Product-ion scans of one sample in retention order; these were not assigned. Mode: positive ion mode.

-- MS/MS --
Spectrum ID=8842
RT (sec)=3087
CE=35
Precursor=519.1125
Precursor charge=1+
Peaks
mz:271.044; h:100
mz:433.134; h:11

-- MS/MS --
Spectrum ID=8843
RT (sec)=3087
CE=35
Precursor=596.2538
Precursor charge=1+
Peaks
mz:177.125; h:36
mz:266.933; h:48
mz:268.215; h:41
mz:272.123; h:100
mz:280.713; h:19
mz:283.320; h:23
mz:367.783; h:29
mz:383.311; h:36
mz:394.027; h:21
mz:400.346; h:24
mz:406.482; h:70
mz:427.085; h:46
mz:434.312; h:21
mz:456.274; h:45
mz:482.317; h:60
mz:489.288; h:26
mz:504.252; h:58
mz:509.513; h:22
mz:519.428; h:23
mz:524.573; h:29
mz:536.149; h:24
mz:551.927; h:41
mz:578.508; h:40
mz:580.369; h:36
mz:587.957; h:83

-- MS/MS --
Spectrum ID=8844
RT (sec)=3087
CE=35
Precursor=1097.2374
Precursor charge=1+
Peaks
mz:363.036; h:16
mz:524.972; h:17
mz:528.523; h:32
mz:599.145; h:44
mz:605.274; h:38
mz:617.315; h:49
mz:628.528; h:32
mz:774.204; h:22
mz:851.299; h:24
mz:917.909; h:27
mz:936.485; h:100
mz:958.815; h:31
mz:967.171; h:25
mz:1036.537; h:16
mz:1055.384; h:21
mz:1080.416; h:32

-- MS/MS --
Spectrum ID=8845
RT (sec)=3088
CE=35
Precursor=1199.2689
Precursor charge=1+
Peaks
mz:699.091; h:46
mz:863.135; h:32
mz:931.050; h:59
mz:1134.385; h:60
mz:1155.547; h:100

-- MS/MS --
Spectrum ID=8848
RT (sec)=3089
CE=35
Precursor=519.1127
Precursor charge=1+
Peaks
mz:271.069; h:100
mz:433.149; h:10

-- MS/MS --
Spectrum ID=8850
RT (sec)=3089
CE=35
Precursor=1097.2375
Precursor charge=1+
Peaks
mz:358.996; h:27
mz:371.868; h:39
mz:621.373; h:100
mz:646.877; h:76
mz:670.573; h:31
mz:674.912; h:38
mz:756.086; h:16
mz:763.682; h:28
mz:776.705; h:23
mz:789.290; h:66
mz:829.522; h:23
mz:878.501; h:26
mz:935.555; h:25
mz:937.411; h:79
mz:989.901; h:47
mz:1018.002; h:94
mz:1044.687; h:13
mz:1055.370; h:50
mz:1066.407; h:70
mz:1080.520; h:40

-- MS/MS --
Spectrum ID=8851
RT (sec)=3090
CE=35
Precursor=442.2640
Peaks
mz:158.927; h:8
mz:162.856; h:9
mz:181.059; h:9
mz:197.076; h:7
mz:227.275; h:11
mz:235.196; h:24
mz:258.751; h:13
mz:262.250; h:15
mz:278.254; h:12
mz:292.730; h:24
mz:294.929; h:58
mz:298.258; h:8
mz:305.241; h:8
mz:339.302; h:12
mz:368.018; h:17
mz:379.101; h:13
mz:379.960; h:8
mz:383.155; h:10
mz:385.965; h:7
mz:387.183; h:8
mz:391.838; h:7
mz:398.363; h:29
mz:401.171; h:8
mz:406.436; h:18
mz:414.038; h:8
mz:424.192; h:69
mz:425.191; h:100
mz:433.276; h:15

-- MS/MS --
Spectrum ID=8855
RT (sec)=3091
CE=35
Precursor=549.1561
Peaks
mz:301.091; h:100
mz:463.022; h:23
mz:505.063; h:4
mz:531.146; h:3

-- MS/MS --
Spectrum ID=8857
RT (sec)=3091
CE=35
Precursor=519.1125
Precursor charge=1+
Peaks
mz:271.085; h:100
mz:433.105; h:8

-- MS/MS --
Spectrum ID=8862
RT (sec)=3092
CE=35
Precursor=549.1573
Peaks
mz:301.102; h:100
mz:463.070; h:22
mz:505.099; h:4

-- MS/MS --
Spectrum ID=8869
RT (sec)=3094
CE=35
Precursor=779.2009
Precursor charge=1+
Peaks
mz:271.014; h:94
mz:433.048; h:10
mz:475.161; h:3
mz:519.091; h:100
mz:531.084; h:5
mz:692.987; h:4
mz:760.312; h:4
mz:761.260; h:4

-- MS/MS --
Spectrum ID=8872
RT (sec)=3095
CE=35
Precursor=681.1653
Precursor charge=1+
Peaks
mz:286.063; h:9
mz:301.103; h:100
mz:463.063; h:4
mz:505.058; h:3
mz:549.080; h:47
mz:595.130; h:6

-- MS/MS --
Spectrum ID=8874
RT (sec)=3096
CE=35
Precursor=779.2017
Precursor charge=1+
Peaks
mz:271.043; h:88
mz:433.035; h:9
mz:475.154; h:4
mz:519.067; h:100
mz:531.137; h:5
mz:693.107; h:3

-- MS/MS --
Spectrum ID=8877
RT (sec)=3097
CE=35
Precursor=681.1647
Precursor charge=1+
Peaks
mz:286.060; h:10
mz:301.075; h:100
mz:463.106; h:5
mz:505.194; h:4
mz:549.139; h:45
mz:595.141; h:5

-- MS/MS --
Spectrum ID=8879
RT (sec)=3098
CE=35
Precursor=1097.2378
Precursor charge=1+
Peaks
mz:377.393; h:42
mz:399.213; h:21
mz:462.131; h:12
mz:469.259; h:20
mz:492.667; h:41
mz:561.271; h:14
mz:640.950; h:35
mz:699.565; h:31
mz:705.128; h:26
mz:765.236; h:67
mz:772.571; h:16
mz:783.446; h:12
mz:788.339; h:30
mz:805.189; h:38
mz:829.864; h:16
mz:848.857; h:100
mz:890.444; h:29
mz:916.683; h:45
mz:921.581; h:44
mz:933.246; h:15
mz:935.245; h:41
mz:938.441; h:59
mz:1028.900; h:27
mz:1052.225; h:67
mz:1053.317; h:37
mz:1064.607; h:25
mz:1065.723; h:12
mz:1080.821; h:34

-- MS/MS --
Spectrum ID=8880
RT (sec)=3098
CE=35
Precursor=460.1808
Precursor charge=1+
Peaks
mz:163.004; h:5
mz:167.049; h:7
mz:178.029; h:7
mz:188.924; h:5
mz:191.130; h:6
mz:195.075; h:72
mz:219.086; h:100
mz:231.029; h:3
mz:237.085; h:12
mz:261.102; h:76
mz:266.133; h:3
mz:285.158; h:9
mz:303.126; h:36
mz:321.057; h:3
mz:389.001; h:16
mz:406.453; h:10
mz:407.111; h:75
mz:424.263; h:4
mz:425.107; h:24
mz:441.650; h:3
mz:442.711; h:23

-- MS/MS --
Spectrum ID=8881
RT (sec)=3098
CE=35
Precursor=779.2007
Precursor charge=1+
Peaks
mz:271.033; h:90
mz:433.114; h:9
mz:519.171; h:100
mz:531.292; h:6
mz:693.253; h:4

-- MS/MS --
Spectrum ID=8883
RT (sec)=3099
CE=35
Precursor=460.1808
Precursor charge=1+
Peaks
mz:163.027; h:6
mz:166.968; h:7
mz:177.984; h:6
mz:191.029; h:4
mz:195.103; h:76
mz:219.004; h:100
mz:230.793; h:5
mz:236.939; h:8
mz:261.053; h:60
mz:285.226; h:10
mz:303.097; h:42
mz:321.091; h:3
mz:388.989; h:16
mz:406.272; h:8
mz:407.070; h:77
mz:424.394; h:9
mz:425.079; h:19
mz:442.160; h:14
mz:442.876; h:13

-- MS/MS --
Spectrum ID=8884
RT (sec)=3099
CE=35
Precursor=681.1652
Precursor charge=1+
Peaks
mz:286.147; h:8
mz:301.059; h:100
mz:462.984; h:4
mz:505.163; h:3
mz:549.080; h:44
mz:595.229; h:5

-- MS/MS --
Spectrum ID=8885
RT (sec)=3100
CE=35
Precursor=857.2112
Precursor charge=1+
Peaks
mz:271.164; h:62
mz:321.129; h:6
mz:433.156; h:8
mz:519.072; h:100
mz:609.195; h:4
mz:651.053; h:6
mz:703.097; h:3

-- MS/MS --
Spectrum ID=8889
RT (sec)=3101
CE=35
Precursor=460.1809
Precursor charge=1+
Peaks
mz:167.000; h:6
mz:178.014; h:4
mz:187.146; h:3
mz:191.143; h:5
mz:195.050; h:79
mz:219.064; h:100
mz:237.060; h:13
mz:248.175; h:3
mz:261.169; h:71
mz:284.979; h:8
mz:303.125; h:40
mz:321.081; h:4
mz:389.169; h:14
mz:406.318; h:9
mz:407.013; h:81
mz:424.465; h:7
mz:425.207; h:21
mz:442.227; h:15
mz:443.021; h:14

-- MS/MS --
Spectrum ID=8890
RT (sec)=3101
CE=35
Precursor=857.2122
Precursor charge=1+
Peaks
mz:271.094; h:67
mz:321.188; h:5
mz:433.105; h:7
mz:475.131; h:3
mz:519.124; h:100
mz:609.166; h:4
mz:651.145; h:8
mz:770.896; h:3

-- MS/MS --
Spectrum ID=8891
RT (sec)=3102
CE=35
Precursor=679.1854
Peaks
mz:271.071; h:100
mz:519.095; h:7
mz:593.154; h:13
mz:635.177; h:5
mz:646.988; h:11
mz:660.467; h:10
mz:661.332; h:12

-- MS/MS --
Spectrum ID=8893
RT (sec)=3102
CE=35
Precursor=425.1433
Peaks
mz:161.981; h:15
mz:196.958; h:17
mz:203.111; h:26
mz:208.182; h:13
mz:219.237; h:15
mz:225.121; h:15
mz:251.085; h:14
mz:267.227; h:60
mz:273.249; h:15
mz:294.286; h:18
mz:296.344; h:37
mz:303.210; h:32
mz:311.090; h:24
mz:351.270; h:41
mz:353.401; h:17
mz:355.439; h:19
mz:363.446; h:24
mz:365.221; h:25
mz:374.659; h:15
mz:379.066; h:30
mz:388.048; h:14
mz:389.362; h:12
mz:393.339; h:12
mz:397.932; h:20
mz:405.909; h:30
mz:406.752; h:64
mz:407.384; h:100
mz:408.269; h:21

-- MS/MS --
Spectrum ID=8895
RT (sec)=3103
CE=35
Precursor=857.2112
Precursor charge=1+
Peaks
mz:271.043; h:65
mz:321.142; h:5
mz:433.080; h:8
mz:475.124; h:3
mz:519.109; h:100
mz:609.067; h:4
mz:651.153; h:6
mz:703.140; h:3
mz:771.008; h:3

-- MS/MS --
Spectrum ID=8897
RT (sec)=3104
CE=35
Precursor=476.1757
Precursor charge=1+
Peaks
mz:154.992; h:4
mz:169.959; h:16
mz:179.044; h:8
mz:211.112; h:100
mz:319.072; h:23
mz:404.985; h:9
mz:423.164; h:8
mz:441.083; h:17
mz:458.180; h:5
mz:459.090; h:17

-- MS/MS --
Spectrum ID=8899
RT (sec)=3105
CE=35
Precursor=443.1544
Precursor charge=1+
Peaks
mz:211.132; h:7
mz:229.085; h:14
mz:231.030; h:6
mz:235.078; h:11
mz:242.941; h:8
mz:256.063; h:9
mz:261.250; h:6
mz:281.210; h:6
mz:285.265; h:10
mz:295.139; h:11
mz:295.967; h:6
mz:309.290; h:13
mz:311.040; h:18
mz:314.058; h:6
mz:316.049; h:10
mz:360.681; h:6
mz:369.444; h:17
mz:383.264; h:19
mz:394.825; h:7
mz:396.169; h:7
mz:397.215; h:7
mz:398.109; h:12
mz:399.237; h:49
mz:407.440; h:24
mz:415.149; h:7
mz:424.024; h:6
mz:425.262; h:100
mz:428.215; h:10

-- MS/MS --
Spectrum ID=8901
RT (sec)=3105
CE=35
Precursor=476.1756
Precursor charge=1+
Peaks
mz:146.995; h:3
mz:155.052; h:5
mz:170.020; h:17
mz:179.095; h:8
mz:211.032; h:100
mz:301.106; h:4
mz:319.026; h:25
mz:405.048; h:7
mz:423.190; h:5
mz:440.924; h:19
mz:458.394; h:4
mz:459.160; h:15

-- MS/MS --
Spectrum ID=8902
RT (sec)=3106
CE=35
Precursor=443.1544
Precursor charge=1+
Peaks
mz:174.195; h:11
mz:195.021; h:11
mz:205.163; h:13
mz:229.187; h:8
mz:251.235; h:13
mz:263.186; h:27
mz:282.842; h:11
mz:284.923; h:27
mz:303.064; h:9
mz:305.288; h:10
mz:311.312; h:19
mz:312.172; h:13
mz:319.354; h:13
mz:329.177; h:11
mz:339.330; h:12
mz:355.331; h:20
mz:357.265; h:21
mz:359.409; h:11
mz:379.386; h:16
mz:382.658; h:21
mz:389.147; h:12
mz:398.021; h:12
mz:399.197; h:100
mz:407.249; h:46
mz:424.293; h:30
mz:425.300; h:83
mz:429.204; h:14
mz:434.518; h:55

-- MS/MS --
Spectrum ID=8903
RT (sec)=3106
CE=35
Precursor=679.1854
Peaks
mz:271.060; h:100
mz:519.229; h:5
mz:522.047; h:6
mz:593.188; h:7
mz:629.207; h:3
mz:630.524; h:3
mz:635.265; h:10
mz:642.490; h:3
mz:643.323; h:5
mz:647.365; h:24
mz:660.256; h:6
mz:661.218; h:24

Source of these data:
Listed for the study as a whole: Petroselinum crispum, blank sample
MS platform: LTQ-FT (Thermo Fisher Scientific)
Sample: cultivar: Paramount; treatment: greenhouse grown; organism: Petroselinum crispum; tissue: shoot
Study: LC-MS analysis of parsley
Repository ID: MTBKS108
